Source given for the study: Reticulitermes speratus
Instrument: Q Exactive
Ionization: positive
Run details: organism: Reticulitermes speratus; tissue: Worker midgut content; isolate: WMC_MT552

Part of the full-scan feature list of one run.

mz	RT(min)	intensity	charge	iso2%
447.2298	23.32	2.2e4	-	-
478.1782	23.36	8.1e4	-	-
350.8925	23.36	3.1e4	-	-
270.2792	23.39	2.3e4	-	-
614.4841	23.42	3.1e4	-	-
311.9456	23.42	2.4e4	-	-
483.3767	23.45	3.2e4	-	-
681.2536	23.50	2.1e4	-	-
629.4782	23.52	5.8e4	-	-
685.4441	23.52	3.5e4	-	-
322.8684	23.52	3.2e4	-	-
386.3993	23.52	3.0e4	-	-
611.4667	23.54	4.2e4	-	-
633.4604	23.63	4.1e4	-	-
326.2952	23.63	2.7e4	-	-
904.6928	23.63	2.6e4	-	-
450.8274	23.63	2.4e4	-	-
298.8779	23.63	2.1e4	-	-
304.1759	23.66	3.0e4	-	-
373.9008	23.66	2.2e4	-	-
328.9151	23.69	2.5e4	-	-
784.4917	23.69	2.3e4	-	-
228.9785	23.69	2.2e4	-	-
239.2006	23.75	2.3e4	-	-
480.2342	23.75	2.2e4	-	-
338.9072	23.78	2.8e4	-	-
688.5002	23.80	4.2e4	1	-
833.2418	23.86	3.4e4	-	-
860.6669	23.89	3.7e4	-	-
295.1495	23.89	2.4e4	-	-
316.0018	23.91	5.7e4	-	-
345.0181	23.91	4.6e4	-	-
260.1534	23.91	2.5e4	-	-
309.9483	23.91	2.3e4	-	-
252.8821	23.91	2.2e4	-	-
304.2664	23.93	4.9e4	-	-
476.3067	24.04	2.8e4	-	-
512.3309	24.04	2.5e4	-	-
324.3261	24.07	7.6e4	1	-
816.6415	24.07	5.1e4	1	-
